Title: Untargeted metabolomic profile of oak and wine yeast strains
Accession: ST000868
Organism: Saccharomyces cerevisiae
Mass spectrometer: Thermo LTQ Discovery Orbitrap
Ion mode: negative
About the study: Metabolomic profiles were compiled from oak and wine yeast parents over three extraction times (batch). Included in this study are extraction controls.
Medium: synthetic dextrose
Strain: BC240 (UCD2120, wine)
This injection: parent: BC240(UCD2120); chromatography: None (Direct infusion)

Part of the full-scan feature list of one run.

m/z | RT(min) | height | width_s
72.866 | 0.34 | 2.4e4 | 4
656.206 | 0.35 | 4.8e5 | 1
655.929 | 0.35 | 3.0e5 | 5
656.163 | 0.35 | 2.9e5 | 3
192.995 | 0.35 | 1.8e5 | 17
655.825 | 0.35 | 1.3e5 | 3
164.096 | 0.35 | 1.0e5 | 7
163.994 | 0.35 | 8.1e4 | 3
251.098 | 0.35 | 5.7e4 | 8
178.061 | 0.35 | 3.7e4 | 3
139.025 | 0.35 | 3.7e4 | 4
197.076 | 0.35 | 3.1e4 | 8
326.584 | 0.35 | 1.6e5 | 3
655.786 | 0.35 | 1.6e5 | 2
115.017 | 0.35 | 1.1e5 | 15
147.068 | 0.35 | 9.4e4 | 11
164.023 | 0.35 | 8.2e4 | 7
163.999 | 0.35 | 7.5e4 | 6
163.986 | 0.35 | 7.3e4 | 8
163.968 | 0.35 | 7.1e4 | 3
72.886 | 0.35 | 6.2e4 | 3
164.049 | 0.35 | 6.0e4 | 3
163.930 | 0.35 | 5.3e4 | 3
326.595 | 0.35 | 5.1e4 | 2
163.941 | 0.35 | 4.7e4 | 4
150.948 | 0.35 | 4.2e4 | 8
256.865 | 0.35 | 3.1e4 | 2
223.029 | 0.35 | 2.7e4 | 3
656.752 | 0.36 | 3.1e5 | 2
173.105 | 0.36 | 2.8e5 | 21
326.569 | 0.36 | 2.2e5 | 3
656.968 | 0.36 | 1.5e5 | 3
290.843 | 0.36 | 4.6e4 | 12
238.860 | 0.37 | 9.2e4 | 10
336.818 | 0.37 | 7.4e4 | 7
235.042 | 0.37 | 3.8e4 | 5
656.303 | 0.38 | 4.8e5 | 2
656.382 | 0.38 | 4.6e5 | 3
157.064 | 0.38 | 1.6e5 | 18
164.084 | 0.38 | 1.2e5 | 6
164.068 | 0.38 | 6.8e4 | 7
198.906 | 0.38 | 6.6e4 | 17
656.093 | 0.39 | 4.3e5 | 3
236.862 | 0.39 | 3.8e5 | 11
656.057 | 0.39 | 2.2e5 | 3
655.718 | 0.39 | 1.1e5 | 3
164.033 | 0.39 | 8.3e4 | 3
72.901 | 0.39 | 5.2e4 | 8
292.828 | 0.39 | 4.4e4 | 9
656.246 | 0.39 | 4.7e5 | 6
270.849 | 0.39 | 1.1e5 | 14
211.061 | 0.39 | 1.1e5 | 15
320.844 | 0.39 | 9.5e4 | 11
72.916 | 0.39 | 5.4e4 | 6
333.000 | 0.39 | 5.4e4 | 12
145.099 | 0.39 | 4.9e4 | 17
176.930 | 0.39 | 3.6e4 | 8
360.798 | 0.39 | 3.4e4 | 5
320.900 | 0.39 | 3.4e4 | 5
656.532 | 0.40 | 4.1e5 | 2
656.561 | 0.40 | 3.7e5 | 6
656.788 | 0.40 | 1.3e5 | 4
164.112 | 0.40 | 9.1e4 | 8
72.945 | 0.40 | 8.7e4 | 4
72.927 | 0.40 | 7.3e4 | 21
164.124 | 0.40 | 6.4e4 | 4
194.034 | 0.40 | 4.2e4 | 11
334.875 | 0.40 | 3.9e4 | 5
420.801 | 0.40 | 3.2e4 | 6
160.950 | 0.41 | 1.8e5 | 12
657.003 | 0.41 | 1.3e5 | 4
222.886 | 0.41 | 1.1e5 | 20
164.137 | 0.41 | 9.0e4 | 4
657.039 | 0.41 | 8.9e4 | 4
72.972 | 0.41 | 7.1e4 | 4
195.857 | 0.41 | 7.1e4 | 7
164.182 | 0.41 | 4.6e4 | 3
348.827 | 0.41 | 4.3e4 | 8
164.178 | 0.41 | 3.4e4 | 4
370.807 | 0.41 | 3.0e4 | 7
656.124 | 0.42 | 2.7e5 | 3
326.548 | 0.42 | 2.2e5 | 3
342.826 | 0.42 | 2.0e5 | 15
318.901 | 0.42 | 1.5e5 | 11
116.960 | 0.42 | 1.4e5 | 13
358.800 | 0.42 | 1.2e5 | 9
159.007 | 0.42 | 1.2e5 | 13
164.040 | 0.42 | 1.0e5 | 3
382.819 | 0.42 | 6.1e4 | 9
72.930 | 0.42 | 6.0e4 | 3
72.940 | 0.42 | 5.2e4 | 2
278.853 | 0.42 | 4.6e4 | 6
188.904 | 0.42 | 3.9e4 | 3
81.636 | 0.42 | 2.9e4 | 4
220.888 | 0.43 | 8.2e5 | 14
656.620 | 0.43 | 4.3e5 | 2
656.352 | 0.43 | 3.0e5 | 4
276.854 | 0.43 | 2.1e5 | 13
164.157 | 0.43 | 9.4e4 | 5
196.963 | 0.43 | 8.9e4 | 12
164.172 | 0.43 | 8.8e4 | 2
72.937 | 0.43 | 6.6e4 | 18
72.966 | 0.43 | 5.8e4 | 11
154.916 | 0.43 | 5.6e4 | 8
72.969 | 0.43 | 5.5e4 | 5
485.697 | 0.43 | 5.0e4 | 3
398.793 | 0.43 | 4.4e4 | 7
317.025 | 0.43 | 4.1e4 | 18
199.171 | 0.43 | 3.7e4 | 5
322.842 | 0.43 | 3.1e4 | 4
656.522 | 0.43 | 4.1e5 | 3
656.672 | 0.43 | 3.6e5 | 3
656.712 | 0.43 | 2.6e5 | 1
72.949 | 0.43 | 9.3e4 | 3
164.119 | 0.43 | 8.3e4 | 12
138.032 | 0.43 | 4.2e4 | 11
197.029 | 0.43 | 2.5e4 | 5
656.139 | 0.44 | 3.0e5 | 3
254.875 | 0.44 | 1.6e5 | 19
164.046 | 0.44 | 8.6e4 | 2
326.525 | 0.44 | 7.9e4 | 4
72.933 | 0.44 | 5.2e4 | 8
195.863 | 0.44 | 3.2e4 | 2
656.093 | 0.45 | 3.5e5 | 3
655.962 | 0.45 | 2.1e5 | 4
655.905 | 0.45 | 1.8e5 | 8
164.010 | 0.45 | 7.8e4 | 4
655.836 | 0.45 | 7.4e4 | 4
72.920 | 0.45 | 6.9e4 | 8
308.928 | 0.45 | 6.1e4 | 20
72.892 | 0.45 | 5.7e4 | 23
293.100 | 0.45 | 3.6e4 | 14
72.882 | 0.45 | 3.3e4 | 5
87.612 | 0.45 | 2.7e4 | 15
655.983 | 0.46 | 2.5e5 | 5
164.001 | 0.46 | 9.5e4 | 2
164.027 | 0.46 | 9.1e4 | 6
163.993 | 0.46 | 9.1e4 | 2
164.071 | 0.46 | 8.4e4 | 8
72.894 | 0.46 | 7.9e4 | 2
163.984 | 0.46 | 7.2e4 | 3
230.951 | 0.46 | 6.2e4 | 19
354.833 | 0.46 | 5.1e4 | 16
72.878 | 0.46 | 5.0e4 | 5
72.885 | 0.46 | 5.0e4 | 3
326.562 | 0.47 | 1.9e5 | 4
164.097 | 0.47 | 9.9e4 | 6
164.052 | 0.47 | 8.9e4 | 4
72.896 | 0.47 | 4.4e4 | 7
78.967 | 0.47 | 2.8e4 | 9
288.896 | 0.47 | 2.4e4 | 3
656.277 | 0.47 | 4.5e5 | 4
655.814 | 0.47 | 1.6e5 | 5
326.551 | 0.47 | 1.6e5 | 4
164.067 | 0.47 | 1.1e5 | 4
164.102 | 0.47 | 1.0e5 | 6
72.937 | 0.47 | 5.2e4 | 10
163.969 | 0.47 | 4.5e4 | 3
60.993 | 0.47 | 4.5e4 | 10
344.825 | 0.47 | 3.8e4 | 11
257.053 | 0.47 | 2.9e4 | 4
72.950 | 0.48 | 7.6e4 | 7
279.003 | 0.48 | 5.5e4 | 15
72.939 | 0.48 | 5.0e4 | 7
72.943 | 0.48 | 4.0e4 | 5
178.061 | 0.48 | 3.9e4 | 6
144.976 | 0.48 | 3.8e4 | 15
656.422 | 0.49 | 2.7e5 | 2
656.897 | 0.49 | 2.2e5 | 4
657.024 | 0.49 | 8.9e4 | 5
164.150 | 0.49 | 7.4e4 | 15
164.115 | 0.49 | 6.7e4 | 4
657.181 | 0.49 | 6.0e4 | 3
72.952 | 0.49 | 5.1e4 | 8
72.973 | 0.49 | 4.6e4 | 5
72.963 | 0.49 | 4.3e4 | 5
656.359 | 0.50 | 3.3e5 | 5
326.540 | 0.50 | 2.1e5 | 9
655.876 | 0.50 | 7.9e4 | 5
164.059 | 0.50 | 7.7e4 | 7
72.962 | 0.50 | 3.6e4 | 6
72.979 | 0.50 | 2.9e4 | 4
656.292 | 0.51 | 4.0e5 | 2
164.075 | 0.51 | 1.2e5 | 8
164.022 | 0.51 | 1.0e5 | 4
304.870 | 0.51 | 7.9e4 | 14
197.079 | 0.51 | 2.7e4 | 4
656.480 | 0.51 | 2.9e5 | 7
164.129 | 0.51 | 1.2e5 | 7
164.121 | 0.51 | 1.1e5 | 6
164.145 | 0.51 | 1.1e5 | 6
164.135 | 0.51 | 6.3e4 | 3
164.141 | 0.51 | 6.3e4 | 4
139.025 | 0.51 | 5.2e4 | 11
788.508 | 0.51 | 4.0e4 | 4
326.575 | 0.52 | 2.1e5 | 5
72.958 | 0.52 | 8.2e4 | 8
164.094 | 0.52 | 6.6e4 | 2
164.160 | 0.52 | 5.8e4 | 11
72.971 | 0.52 | 5.7e4 | 6
72.955 | 0.52 | 5.6e4 | 11
72.986 | 0.52 | 4.7e4 | 6
72.975 | 0.52 | 4.3e4 | 6
72.977 | 0.52 | 3.4e4 | 6
656.331 | 0.53 | 3.4e5 | 9
656.681 | 0.54 | 3.6e5 | 4
655.998 | 0.54 | 1.6e5 | 2
164.113 | 0.54 | 1.1e5 | 3
164.092 | 0.54 | 7.6e4 | 11
164.194 | 0.54 | 4.8e4 | 5
656.587 | 0.55 | 2.1e5 | 4
72.944 | 0.55 | 9.7e4 | 6
72.940 | 0.55 | 7.1e4 | 4
164.179 | 0.55 | 6.3e4 | 4
164.173 | 0.55 | 6.2e4 | 4
72.969 | 0.55 | 5.2e4 | 11
485.704 | 0.55 | 5.1e4 | 3
164.202 | 0.55 | 3.9e4 | 6
138.031 | 0.55 | 3.9e4 | 4
72.981 | 0.55 | 3.7e4 | 6
656.404 | 0.55 | 3.7e5 | 2
656.780 | 0.55 | 2.2e5 | 5
656.804 | 0.55 | 1.8e5 | 10
164.132 | 0.55 | 1.0e5 | 3
164.136 | 0.55 | 8.5e4 | 3
72.949 | 0.55 | 7.8e4 | 5
164.107 | 0.55 | 7.6e4 | 8
72.961 | 0.55 | 4.0e4 | 6
178.060 | 0.55 | 2.7e4 | 4
78.967 | 0.55 | 2.6e4 | 4
164.152 | 0.56 | 8.2e4 | 7
164.124 | 0.56 | 6.8e4 | 7
72.922 | 0.56 | 6.6e4 | 7
72.939 | 0.56 | 6.3e4 | 4
195.866 | 0.56 | 5.6e4 | 2
72.965 | 0.56 | 4.0e4 | 6
326.561 | 0.57 | 2.2e5 | 1
656.750 | 0.57 | 1.6e5 | 2
164.102 | 0.57 | 8.9e4 | 2
76.964 | 0.57 | 2.1e4 | 6
164.156 | 0.58 | 6.9e4 | 4
198.906 | 0.59 | 3.8e4 | 3
164.039 | 0.59 | 1.1e5 | 4
262.879 | 0.59 | 3.9e4 | 16
656.067 | 0.60 | 4.3e5 | 4
163.994 | 0.60 | 9.0e4 | 6
164.013 | 0.60 | 7.7e4 | 4
72.882 | 0.60 | 7.2e4 | 3
679.292 | 0.60 | 5.3e4 | 10
656.015 | 0.61 | 3.6e5 | 4
655.767 | 0.61 | 2.1e5 | 3
655.846 | 0.61 | 1.5e5 | 4
655.531 | 0.61 | 1.4e5 | 2
163.941 | 0.61 | 1.1e5 | 2
164.005 | 0.61 | 7.7e4 | 10
163.997 | 0.61 | 7.2e4 | 4
163.951 | 0.61 | 6.2e4 | 3
72.864 | 0.61 | 5.8e4 | 3
72.871 | 0.61 | 4.8e4 | 4
163.955 | 0.61 | 4.4e4 | 3
118.943 | 0.61 | 3.5e4 | 4
156.945 | 0.61 | 3.4e4 | 7
72.862 | 0.61 | 3.2e4 | 7
72.856 | 0.61 | 2.8e4 | 2
655.860 | 0.62 | 3.2e5 | 3
655.889 | 0.62 | 3.2e5 | 3
655.814 | 0.62 | 1.8e5 | 3
163.968 | 0.62 | 9.7e4 | 2
72.892 | 0.62 | 7.1e4 | 3
72.878 | 0.62 | 7.0e4 | 5
163.963 | 0.62 | 5.4e4 | 5
328.851 | 0.62 | 5.0e4 | 10
72.876 | 0.62 | 3.9e4 | 7
78.967 | 0.62 | 3.0e4 | 3
321.211 | 0.62 | 2.8e4 | 5
94.981 | 0.63 | 2.2e6 | 24
326.527 | 0.63 | 1.1e5 | 5
164.046 | 0.63 | 9.2e4 | 11
655.490 | 0.63 | 4.7e4 | 3
326.532 | 0.64 | 2.2e5 | 2
116.963 | 0.64 | 3.6e4 | 5
656.482 | 0.64 | 4.6e5 | 3
164.142 | 0.64 | 6.8e4 | 2
72.945 | 0.64 | 5.8e4 | 5
164.151 | 0.64 | 5.5e4 | 2
72.954 | 0.64 | 4.8e4 | 5
656.691 | 0.65 | 1.9e5 | 2
164.072 | 0.65 | 8.3e4 | 3
72.973 | 0.65 | 6.3e4 | 3
164.167 | 0.65 | 5.2e4 | 2
656.372 | 0.66 | 3.9e5 | 3
656.243 | 0.67 | 4.4e5 | 3
72.904 | 0.68 | 8.7e4 | 2
485.715 | 0.68 | 4.4e4 | 3
699.431 | 0.68 | 4.2e4 | 4
200.945 | 0.68 | 3.6e4 | 2
656.439 | 0.69 | 4.9e5 | 3
164.105 | 0.69 | 1.1e5 | 5
656.857 | 0.69 | 7.6e4 | 5
72.950 | 0.69 | 7.3e4 | 2
657.032 | 0.69 | 6.9e4 | 4
656.748 | 0.70 | 1.6e5 | 3
164.085 | 0.70 | 1.2e5 | 4
656.719 | 0.70 | 1.2e5 | 3
72.933 | 0.70 | 6.6e4 | 2
656.919 | 0.70 | 6.2e4 | 5
257.052 | 0.70 | 4.4e4 | 10
72.965 | 0.70 | 3.9e4 | 4
280.904 | 0.71 | 3.0e4 | 3
